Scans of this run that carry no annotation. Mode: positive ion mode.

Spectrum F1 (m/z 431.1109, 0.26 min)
116.968 (0.03),
134.980 (0.01),
152.988 (0.01),
195.036 (0.67),
217.018 (0.25),
237.083 (1.00),
366.972 (0.01),
411.046 (0.04),
431.112 (0.05)

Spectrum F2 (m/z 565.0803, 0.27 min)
195.036 (0.45),
237.083 (0.22),
268.948 (0.02),
295.004 (0.01),
310.999 (0.05),
329.008 (0.13),
353.043 (0.03),
371.054 (1.00),
431.116 (0.02),
565.084 (0.05)

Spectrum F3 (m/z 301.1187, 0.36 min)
160.060 (0.26),
212.094 (0.07),
227.082 (0.06),
227.117 (0.17),
240.090 (0.07),
241.105 (0.08),
255.113 (0.84),
283.112 (0.13),
293.098 (0.95),
301.123 (1.00)

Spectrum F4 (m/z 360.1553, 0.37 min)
112.896 (0.22),
227.121 (0.14),
255.115 (0.17),
272.141 (0.15),
287.153 (0.15),
297.130 (0.13),
315.081 (1.00),
315.139 (0.41),
332.161 (0.21),
360.158 (0.54)

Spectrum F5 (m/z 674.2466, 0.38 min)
272.141 (0.22),
300.137 (0.21),
315.081 (0.60),
315.145 (0.45),
332.164 (0.41),
344.995 (0.17),
360.154 (1.00),
509.944 (0.20),
510.131 (0.17),
592.208 (0.22)

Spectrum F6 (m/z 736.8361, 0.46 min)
294.932 (0.62),
300.946 (0.81),
316.921 (0.96),
376.934 (0.72),
392.907 (0.93),
464.955 (0.55),
480.928 (0.59),
496.903 (1.00),
638.921 (0.64),
644.941 (0.99)

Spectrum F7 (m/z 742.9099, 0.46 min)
316.921 (0.52),
376.929 (0.73),
392.905 (1.00),
464.958 (0.55),
556.912 (0.45),
578.904 (0.59),
638.917 (0.46),
736.886 (0.82),
737.225 (0.52),
742.913 (0.71)

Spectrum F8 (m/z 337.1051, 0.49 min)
176.875 (0.01),
239.001 (0.01),
254.914 (0.01),
254.974 (0.19),
276.992 (0.01),
277.084 (0.60),
277.140 (0.01),
277.214 (0.01),
279.095 (0.02),
337.105 (1.00)

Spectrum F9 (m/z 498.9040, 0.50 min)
160.901 (0.04),
254.974 (0.13),
261.110 (0.18),
277.083 (0.04),
279.094 (0.05),
336.979 (0.07),
337.105 (1.00),
337.182 (0.04),
337.236 (0.12),
366.023 (0.04)

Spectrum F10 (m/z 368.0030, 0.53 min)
242.008 (0.04),
260.019 (0.04),
261.111 (0.12),
278.009 (0.04),
286.001 (0.04),
302.031 (0.29),
319.096 (0.04),
328.010 (0.04),
346.020 (1.00),
368.002 (0.26)

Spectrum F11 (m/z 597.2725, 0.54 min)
275.040 (0.02),
453.168 (1.00),
469.165 (0.29),
469.200 (0.02),
469.232 (0.03),
469.282 (0.02),
523.237 (0.02),
567.233 (0.03),
582.247 (0.03),
597.271 (0.47)

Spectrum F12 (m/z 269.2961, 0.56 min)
163.075 (0.53),
213.234 (0.11),
217.015 (0.12),
239.005 (0.03),
239.134 (0.16),
249.074 (0.07),
266.153 (0.04),
266.169 (0.03),
266.186 (0.03),
269.295 (1.00)

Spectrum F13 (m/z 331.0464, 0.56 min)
163.076 (0.16),
213.230 (0.12),
217.017 (0.13),
225.055 (0.18),
239.133 (0.11),
243.067 (0.12),
269.046 (0.17),
269.297 (1.00),
287.056 (0.28),
331.045 (0.61)

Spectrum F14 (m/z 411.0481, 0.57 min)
217.018 (1.00),
267.130 (0.06),
287.053 (0.05),
331.045 (0.12),
356.264 (0.06),
387.179 (0.58),
404.205 (0.10),
409.164 (0.62),
409.299 (0.07),
411.050 (0.17)

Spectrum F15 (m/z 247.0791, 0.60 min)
67.059 (0.13),
91.053 (0.15),
149.105 (0.10),
155.015 (0.65),
175.147 (0.35),
193.157 (0.31),
210.187 (0.11),
211.170 (0.25),
228.193 (1.00),
247.079 (0.96)

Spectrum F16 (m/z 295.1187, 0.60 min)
116.967 (0.09),
133.064 (0.39),
149.022 (0.08),
195.036 (0.48),
235.171 (0.09),
237.084 (0.52),
247.075 (0.07),
277.215 (0.10),
281.138 (1.00),
295.120 (0.18)

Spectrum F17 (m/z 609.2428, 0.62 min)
116.968 (0.03),
195.037 (1.00),
415.212 (0.07),
460.269 (0.04),
502.281 (0.23),
609.242 (0.35)

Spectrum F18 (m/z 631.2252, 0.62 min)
195.036 (0.45),
415.215 (0.01),
437.195 (1.00),
502.282 (0.05),
609.241 (0.22),
631.227 (0.10)

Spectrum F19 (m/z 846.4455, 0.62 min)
119.086 (0.04),
135.081 (0.02),
281.139 (0.06),
397.202 (0.01),
415.212 (1.00),
432.238 (0.57),
437.195 (0.17),
609.241 (0.02),
631.221 (0.02),
846.443 (0.27)

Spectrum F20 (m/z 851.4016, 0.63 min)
281.139 (0.02),
415.213 (0.29),
432.238 (0.08),
437.194 (1.00),
846.447 (0.05),
851.400 (0.30)

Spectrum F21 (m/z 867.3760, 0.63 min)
437.195 (0.14),
451.740 (0.01),
453.167 (1.00),
851.401 (0.03),
867.374 (0.19)

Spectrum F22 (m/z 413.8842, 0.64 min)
100.113 (0.14),
149.056 (0.50),
341.197 (1.00)

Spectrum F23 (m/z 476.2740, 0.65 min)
59.063 (0.11),
60.067 (0.02),
282.140 (0.03),
283.146 (0.04),
399.207 (0.02),
416.221 (0.04),
417.218 (1.00),
434.248 (0.09),
459.221 (0.02),
476.277 (0.27)

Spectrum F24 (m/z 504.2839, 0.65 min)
88.076 (0.08),
282.146 (0.05),
283.141 (0.04),
401.984 (0.03),
416.223 (0.04),
417.218 (1.00),
434.242 (0.07),
476.275 (0.32),
487.241 (0.06),
504.288 (0.41)

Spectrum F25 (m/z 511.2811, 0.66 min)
97.077 (0.18),
283.144 (0.05),
401.987 (0.05),
417.218 (1.00),
434.238 (0.08),
476.153 (0.09),
476.274 (0.48),
487.219 (0.09),
504.287 (0.75),
504.347 (0.08)

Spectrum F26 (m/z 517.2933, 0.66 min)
185.013 (0.04),
277.074 (0.04),
379.107 (0.05),
417.218 (0.20),
418.223 (0.04),
453.160 (0.20),
471.167 (0.15),
476.285 (0.07),
504.288 (0.09),
513.181 (1.00)

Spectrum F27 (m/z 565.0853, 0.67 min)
195.036 (0.25),
268.950 (0.04),
310.997 (0.04),
329.007 (0.11),
353.044 (0.03),
371.055 (1.00),
453.160 (0.03),
513.180 (0.16),
517.323 (0.22),
565.086 (0.05)

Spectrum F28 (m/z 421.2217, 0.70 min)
153.073 (0.07),
195.035 (0.02),
197.042 (0.01),
225.153 (0.01),
225.197 (0.63),
275.010 (0.01),
287.148 (0.18),
326.045 (0.01),
338.965 (0.02),
421.221 (1.00)

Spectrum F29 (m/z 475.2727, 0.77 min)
59.063 (0.24),
60.066 (0.05),
119.087 (0.01),
281.139 (0.08),
295.119 (0.03),
397.203 (0.03),
415.213 (1.00),
416.215 (0.06),
460.270 (0.65),
475.273 (0.78)

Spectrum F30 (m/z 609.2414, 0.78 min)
116.968 (0.03),
195.036 (1.00),
415.212 (0.11),
460.271 (0.03),
475.275 (0.06),
502.281 (0.21),
609.241 (0.21)

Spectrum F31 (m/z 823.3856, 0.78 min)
437.194 (0.28),
498.152 (0.07),
521.141 (0.19),
557.165 (0.33),
594.167 (0.14),
616.177 (0.75),
638.160 (0.10),
656.171 (1.00),
698.181 (0.36),
823.380 (0.15)

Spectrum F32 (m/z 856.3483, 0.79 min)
437.195 (1.00),
616.178 (0.77),
851.404 (0.14),
856.344 (0.44)

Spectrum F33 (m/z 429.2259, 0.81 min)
119.087 (0.04),
133.101 (0.08),
303.233 (0.22),
311.223 (0.09),
313.121 (0.06),
314.126 (0.06),
369.212 (0.03),
370.295 (1.00),
371.058 (0.04),
429.229 (0.18)

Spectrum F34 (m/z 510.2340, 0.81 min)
303.234 (0.21),
331.133 (0.21),
369.181 (0.13),
370.296 (1.00),
387.190 (0.11),
429.225 (0.24),
433.157 (0.13),
451.164 (0.36),
493.213 (0.39),
510.238 (0.11)

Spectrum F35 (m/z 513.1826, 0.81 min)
319.087 (0.06),
331.136 (0.07),
370.293 (0.28),
379.109 (0.12),
429.231 (0.12),
451.167 (0.25),
453.159 (0.40),
471.171 (0.11),
493.211 (0.23),
513.181 (1.00)

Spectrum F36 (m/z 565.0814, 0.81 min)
195.036 (0.23),
329.008 (0.10),
370.296 (0.12),
371.055 (1.00),
451.170 (0.10),
453.159 (0.31),
471.168 (0.08),
493.214 (0.10),
513.181 (0.68),
565.080 (0.09)

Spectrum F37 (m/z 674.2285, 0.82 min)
195.036 (0.09),
329.008 (0.06),
371.055 (0.41),
453.159 (0.06),
471.169 (0.03),
513.180 (0.19),
557.166 (0.04),
614.182 (0.94),
616.179 (1.00),
674.228 (0.22)

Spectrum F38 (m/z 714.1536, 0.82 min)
371.056 (0.08),
513.179 (0.06),
610.143 (0.15),
614.181 (0.78),
616.177 (0.88),
654.128 (0.38),
672.140 (1.00),
674.190 (0.08),
674.227 (0.13),
714.151 (0.85)

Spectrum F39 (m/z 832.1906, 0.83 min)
521.140 (0.02),
557.165 (0.05),
594.171 (0.02),
616.178 (1.00),
638.159 (0.05),
656.170 (0.08),
810.208 (0.28),
832.189 (0.50)

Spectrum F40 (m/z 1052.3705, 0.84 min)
521.142 (0.06),
594.167 (0.05),
612.177 (0.02),
616.178 (0.32),
626.166 (0.03),
638.159 (0.07),
656.169 (0.41),
810.207 (0.08),
832.188 (1.00),
1052.367 (0.62)

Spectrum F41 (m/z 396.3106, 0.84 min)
55.060 (0.03),
60.082 (0.04),
71.088 (0.06),
85.029 (0.13),
144.100 (0.17),
147.113 (0.02),
149.025 (0.47),
261.149 (0.07),
337.228 (0.02),
396.311 (1.00)

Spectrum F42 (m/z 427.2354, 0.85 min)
59.063 (0.69),
149.023 (0.14),
232.998 (0.07),
333.278 (0.05),
379.232 (0.07),
396.211 (0.12),
396.261 (0.16),
396.313 (1.00),
396.343 (0.16),
427.234 (0.43)

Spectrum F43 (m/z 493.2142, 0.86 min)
184.074 (0.07),
331.135 (0.06),
395.105 (0.05),
433.156 (0.03),
451.164 (0.13),
453.167 (1.00),
487.285 (0.07),
487.347 (0.03),
490.291 (0.06),
493.213 (0.12)

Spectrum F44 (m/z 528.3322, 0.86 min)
331.133 (0.10),
387.197 (0.12),
395.102 (0.14),
433.149 (0.08),
451.167 (0.29),
453.169 (1.00),
487.281 (0.09),
490.295 (0.14),
493.214 (0.15),
528.331 (0.10)

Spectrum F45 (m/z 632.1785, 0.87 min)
437.195 (0.06),
438.196 (0.21),
496.155 (0.03),
555.167 (0.20),
560.150 (0.01),
570.169 (0.02),
573.159 (0.02),
614.182 (1.00),
615.190 (0.02),
632.171 (0.30)

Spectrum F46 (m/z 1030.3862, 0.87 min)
437.197 (0.02),
438.198 (0.09),
555.169 (0.03),
570.176 (0.01),
573.160 (0.01),
614.180 (0.18),
615.192 (0.02),
616.177 (1.00),
632.173 (0.15),
1030.387 (0.30)

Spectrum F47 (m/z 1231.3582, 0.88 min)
571.183 (0.01),
614.179 (0.01),
615.172 (0.04),
616.178 (0.36),
632.171 (0.01),
1030.385 (0.11),
1213.337 (0.01),
1227.452 (0.01),
1231.353 (1.00)

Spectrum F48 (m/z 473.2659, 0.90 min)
59.064 (0.50),
195.036 (0.01),
437.194 (0.18),
455.170 (0.10),
455.253 (0.02),
473.266 (1.00)

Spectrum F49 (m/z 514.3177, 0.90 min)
100.113 (0.20),
119.087 (0.04),
135.081 (0.02),
281.139 (0.02),
415.212 (0.25),
437.193 (0.02),
454.162 (0.02),
473.266 (0.39),
497.373 (0.03),
514.316 (1.00)

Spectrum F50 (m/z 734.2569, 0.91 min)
415.212 (0.03),
514.316 (0.15),
557.162 (0.02),
614.163 (0.01),
616.178 (1.00),
638.161 (0.02),
656.169 (0.04),
674.230 (0.23),
734.254 (0.06)

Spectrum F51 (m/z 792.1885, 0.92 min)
557.161 (0.03),
598.167 (0.10),
614.163 (0.03),
616.177 (1.00),
656.170 (0.06),
674.227 (0.21),
732.234 (0.01),
734.146 (0.04),
734.252 (0.05),
792.196 (0.61)

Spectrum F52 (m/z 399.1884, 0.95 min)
119.086 (0.08),
163.076 (0.46),
175.015 (0.05),
227.046 (0.10),
235.148 (0.04),
283.110 (0.05),
287.069 (0.20),
299.163 (0.05),
338.968 (0.07),
343.132 (1.00)

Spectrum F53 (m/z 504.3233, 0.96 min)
177.113 (0.03),
239.148 (0.09),
287.069 (0.07),
343.133 (0.29),
399.195 (0.24),
399.253 (0.08),
399.317 (0.04),
407.339 (1.00),
424.364 (0.78),
504.323 (0.24)

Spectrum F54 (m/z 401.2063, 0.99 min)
59.063 (1.00),
146.073 (0.04),
161.095 (0.28),
165.055 (0.06),
175.113 (0.04),
179.104 (0.03),
203.104 (0.04),
221.091 (0.05),
221.118 (0.34),
345.133 (0.05)

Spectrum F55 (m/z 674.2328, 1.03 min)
518.325 (0.01),
542.324 (0.02),
555.170 (0.01),
557.165 (0.05),
559.141 (0.02),
566.325 (0.10),
570.177 (0.01),
614.182 (0.43),
616.179 (1.00),
674.230 (0.26)

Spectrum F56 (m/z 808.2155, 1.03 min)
555.168 (0.03),
557.165 (0.04),
559.148 (0.02),
570.176 (0.01),
614.183 (1.00),
616.179 (0.50),
674.184 (0.02),
674.230 (0.08),
808.214 (0.89)

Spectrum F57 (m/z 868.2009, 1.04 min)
557.164 (0.06),
614.163 (0.12),
616.178 (1.00),
674.199 (0.04),
808.190 (0.10),
810.207 (0.21)

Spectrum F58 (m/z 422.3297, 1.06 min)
199.111 (0.01),
263.128 (0.37),
380.303 (0.01),
397.201 (1.00),
397.317 (0.03),
422.327 (0.22)

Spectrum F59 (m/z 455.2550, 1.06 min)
59.063 (1.00),
263.128 (0.16),
387.292 (0.01),
397.202 (0.51),
397.313 (0.02),
422.199 (0.03),
422.224 (0.02),
422.279 (0.02),
422.327 (0.33),
455.256 (0.98)

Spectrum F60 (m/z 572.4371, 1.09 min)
177.112 (0.02),
184.074 (0.47),
311.255 (0.02),
415.254 (0.03),
476.315 (0.06),
494.325 (1.00),
499.162 (0.01),
555.410 (0.09),
572.438 (0.35)

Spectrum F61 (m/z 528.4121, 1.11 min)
177.113 (0.03),
221.138 (0.01),
229.219 (0.01),
274.274 (0.03),
311.259 (0.06),
371.229 (0.04),
457.232 (0.46),
511.384 (0.11),
516.306 (1.00),
528.411 (0.41)

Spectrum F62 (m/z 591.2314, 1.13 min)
146.982 (0.15),
184.074 (0.82),
195.036 (0.39),
386.278 (0.11),
407.256 (0.06),
408.260 (0.21),
531.249 (0.17),
532.253 (1.00),
550.327 (0.06),
568.340 (0.56)

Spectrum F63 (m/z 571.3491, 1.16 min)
184.073 (0.44),
185.077 (0.15),
186.077 (0.17),
187.080 (0.05),
526.327 (0.04),
544.339 (0.06),
553.341 (0.04),
556.278 (0.05),
556.337 (0.03),
571.348 (1.00)

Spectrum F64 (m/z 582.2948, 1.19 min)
146.983 (0.05),
162.955 (0.04),
343.194 (0.02),
361.273 (0.07),
383.255 (0.12),
507.249 (0.59),
523.221 (0.15),
526.293 (0.02),
566.324 (1.00),
582.295 (0.63)

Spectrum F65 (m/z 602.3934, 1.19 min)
184.073 (0.38),
507.249 (0.07),
523.222 (0.03),
526.329 (0.04),
544.340 (1.00),
566.322 (0.14),
582.294 (0.15),
602.394 (0.09)

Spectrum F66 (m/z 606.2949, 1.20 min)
184.074 (0.33),
507.244 (0.03),
526.333 (0.05),
544.341 (1.00),
547.221 (0.05),
566.326 (0.09),
582.294 (0.09),
602.323 (0.03),
602.393 (0.08),
606.293 (0.24)

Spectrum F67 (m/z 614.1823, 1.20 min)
184.073 (0.09),
544.339 (0.80),
547.222 (0.08),
555.162 (0.09),
566.317 (0.06),
582.295 (0.06),
602.330 (0.04),
602.394 (0.06),
606.297 (0.35),
614.183 (1.00)

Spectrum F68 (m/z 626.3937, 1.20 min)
184.073 (0.11),
497.144 (0.01),
498.150 (0.06),
550.331 (0.02),
557.165 (0.31),
568.340 (0.56),
614.182 (0.01),
616.178 (1.00),
626.394 (0.05)

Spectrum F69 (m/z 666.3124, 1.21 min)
184.073 (0.17),
367.196 (0.05),
550.330 (0.04),
557.163 (0.21),
568.340 (1.00),
606.286 (0.14),
616.177 (0.70),
626.331 (0.07),
626.392 (0.07),
666.303 (0.50)

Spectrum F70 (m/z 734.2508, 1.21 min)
367.196 (0.08),
550.329 (0.04),
557.166 (0.09),
568.338 (0.48),
606.287 (0.12),
616.177 (1.00),
626.326 (0.05),
666.302 (0.41),
674.231 (0.17),
734.249 (0.06)

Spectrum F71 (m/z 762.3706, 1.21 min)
184.073 (0.16),
550.331 (0.03),
557.159 (0.04),
568.340 (1.00),
606.290 (0.05),
616.177 (0.62),
666.310 (0.11),
674.234 (0.06),
734.250 (0.03),
762.367 (0.19)

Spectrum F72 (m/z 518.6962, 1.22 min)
104.108 (0.04),
184.074 (0.23),
269.230 (0.03),
330.285 (0.04),
361.275 (1.00),
476.316 (0.08),
494.321 (0.60),
500.313 (0.04),
502.291 (0.55),
502.325 (0.26)

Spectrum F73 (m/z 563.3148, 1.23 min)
104.109 (0.03),
146.982 (0.03),
240.100 (0.04),
337.276 (0.18),
343.199 (0.03),
359.257 (0.03),
479.187 (0.03),
483.249 (0.44),
518.324 (0.03),
542.322 (1.00)

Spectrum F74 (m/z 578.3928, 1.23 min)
184.074 (0.35),
337.275 (0.01),
479.187 (0.02),
483.252 (0.04),
502.329 (0.03),
520.340 (1.00),
542.321 (0.13),
563.313 (0.03),
578.393 (0.07)

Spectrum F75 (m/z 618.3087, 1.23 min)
184.074 (0.19),
319.194 (0.05),
499.213 (0.04),
502.260 (0.07),
520.341 (0.67),
558.287 (0.14),
559.171 (0.08),
563.315 (0.04),
578.391 (0.03),
618.311 (1.00)

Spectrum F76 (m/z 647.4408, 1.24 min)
104.108 (0.12),
343.196 (0.10),
479.188 (0.05),
523.216 (0.04),
526.265 (0.07),
582.287 (0.16),
618.183 (0.08),
618.313 (0.06),
642.309 (0.55),
647.440 (1.00)

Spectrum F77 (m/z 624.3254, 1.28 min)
104.107 (0.30),
105.111 (0.05),
184.073 (0.08),
483.249 (0.09),
542.320 (0.31),
550.334 (0.22),
568.338 (1.00),
605.430 (0.61),
621.448 (0.04),
624.317 (0.24)

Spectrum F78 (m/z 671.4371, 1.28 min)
104.108 (0.04),
483.246 (0.05),
542.320 (0.08),
550.330 (0.06),
568.342 (0.22),
605.433 (0.10),
623.441 (1.00),
624.319 (0.06),
624.444 (0.54),
671.441 (0.43)

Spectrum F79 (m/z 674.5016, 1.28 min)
542.318 (0.06),
568.338 (0.13),
605.438 (0.08),
614.182 (0.83),
616.175 (1.00),
623.438 (0.82),
624.323 (0.06),
624.446 (0.44),
671.442 (0.54),
674.505 (0.45)

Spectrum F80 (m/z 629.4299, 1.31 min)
86.098 (0.03),
184.075 (0.16),
185.078 (0.07),
186.079 (0.08),
526.334 (0.05),
529.344 (0.08),
544.341 (0.05),
547.349 (1.00),
558.359 (0.02),
629.431 (0.16)

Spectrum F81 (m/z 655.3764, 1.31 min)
184.073 (0.06),
185.076 (0.04),
186.077 (0.04),
526.333 (0.06),
529.334 (0.08),
544.345 (0.06),
547.348 (1.00),
614.185 (0.04),
629.432 (0.29),
655.383 (0.46)

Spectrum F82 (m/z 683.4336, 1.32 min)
247.207 (0.03),
291.233 (0.05),
335.260 (0.02),
535.310 (0.02),
547.350 (0.04),
618.184 (0.08),
655.383 (0.05),
661.451 (0.21),
678.481 (1.00),
683.435 (0.52)

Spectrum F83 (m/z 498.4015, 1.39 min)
133.087 (0.02),
184.074 (1.00),
185.077 (0.04),
186.078 (0.04),
313.274 (0.01),
327.202 (0.05),
478.329 (0.09),
481.374 (0.06),
496.342 (0.96),
498.402 (0.14)

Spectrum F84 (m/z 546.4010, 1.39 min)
104.108 (0.03),
184.074 (1.00),
185.077 (0.05),
186.079 (0.03),
291.234 (0.04),
403.234 (0.05),
483.250 (0.17),
528.341 (0.14),
529.375 (0.22),
542.324 (0.17)

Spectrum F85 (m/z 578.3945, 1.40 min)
104.109 (0.02),
184.074 (0.24),
502.331 (0.05),
520.340 (1.00),
528.340 (0.02),
529.374 (0.01),
546.353 (0.13),
578.394 (0.09)

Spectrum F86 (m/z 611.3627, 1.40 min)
247.207 (0.07),
291.234 (0.12),
335.260 (0.03),
447.259 (0.07),
520.340 (0.06),
531.251 (0.02),
573.400 (0.39),
590.325 (0.02),
590.427 (1.00),
611.358 (0.34)

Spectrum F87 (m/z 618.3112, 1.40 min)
104.108 (0.03),
319.195 (0.05),
499.210 (0.03),
502.263 (0.06),
558.287 (0.15),
559.169 (0.06),
573.401 (0.11),
590.428 (0.33),
611.356 (0.30),
618.309 (1.00)

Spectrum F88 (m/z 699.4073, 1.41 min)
502.262 (0.03),
558.286 (0.05),
559.170 (0.04),
590.424 (0.04),
618.185 (0.21),
618.310 (0.28),
639.164 (0.03),
639.408 (1.00),
657.168 (0.07),
699.405 (0.29)

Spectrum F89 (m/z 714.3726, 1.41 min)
184.074 (0.07),
502.329 (0.05),
520.340 (1.00),
618.184 (0.03),
618.310 (0.03),
639.408 (0.13),
657.174 (0.03),
672.135 (0.01),
699.406 (0.10),
714.369 (0.15)

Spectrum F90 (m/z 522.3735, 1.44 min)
104.108 (0.12),
105.111 (0.03),
184.074 (0.67),
185.076 (0.23),
186.078 (0.17),
339.280 (0.02),
490.331 (0.08),
504.336 (0.29),
508.340 (1.00),
520.698 (0.03)

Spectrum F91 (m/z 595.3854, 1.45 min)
184.074 (0.98),
535.283 (0.01),
552.347 (0.08),
570.357 (0.78),
595.382 (1.00)

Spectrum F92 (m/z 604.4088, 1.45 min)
184.074 (0.45),
528.345 (0.03),
545.345 (0.02),
546.355 (1.00),
552.343 (0.02),
570.356 (0.22),
595.313 (0.06),
595.382 (0.82),
604.409 (0.10)

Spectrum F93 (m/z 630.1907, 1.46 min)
184.073 (0.22),
528.344 (0.06),
546.354 (1.00),
557.163 (0.04),
570.353 (0.06),
571.359 (0.03),
572.365 (0.12),
595.380 (0.23),
604.409 (0.08),
630.192 (0.65)

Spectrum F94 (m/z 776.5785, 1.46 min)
133.086 (0.01),
177.113 (0.02),
546.353 (0.07),
557.164 (0.01),
572.361 (0.03),
591.358 (0.11),
595.378 (0.01),
630.193 (0.15),
759.551 (0.02),
776.575 (1.00)

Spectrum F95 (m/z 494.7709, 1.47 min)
104.107 (0.03),
184.073 (1.00)

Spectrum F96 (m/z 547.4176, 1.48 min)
104.108 (0.03),
184.074 (1.00),
185.076 (0.21),
292.236 (0.03),
404.238 (0.03),
526.328 (0.07),
529.348 (0.11),
530.377 (0.25),
544.341 (0.52),
545.633 (0.03)

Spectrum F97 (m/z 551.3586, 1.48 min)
184.074 (0.42),
185.077 (0.10),
291.233 (0.01),
292.235 (0.02),
404.237 (0.01),
529.348 (0.07),
530.378 (0.10),
544.341 (0.05),
547.360 (0.89),
551.356 (1.00)

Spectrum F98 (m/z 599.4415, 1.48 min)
104.108 (0.09),
523.221 (0.04),
529.355 (0.04),
530.369 (0.05),
544.341 (0.03),
547.359 (0.33),
547.404 (0.08),
551.355 (1.00),
582.299 (0.11),
599.439 (0.40)

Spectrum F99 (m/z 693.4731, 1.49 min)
499.351 (0.04),
547.359 (0.21),
551.354 (0.75),
582.288 (0.06),
582.323 (0.03),
599.357 (0.07),
599.441 (0.48),
633.177 (0.06),
676.474 (0.04),
693.477 (1.00)

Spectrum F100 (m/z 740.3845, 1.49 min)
184.073 (0.23),
529.355 (0.03),
546.355 (1.00),
547.363 (0.08),
551.356 (0.26),
582.293 (0.03),
599.439 (0.23),
633.170 (0.06),
693.480 (0.81),
740.389 (0.18)

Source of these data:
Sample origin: Mus musculus
Time: 10.4 months of age
Treatment: control diet (maternal)
Material: plasma
Method: QTOF positive mode
Project: Metabolomics Workbench ST000779 - GNPS - Lipidomics pilot project for mice exposure to bisphenol A and high fat diets
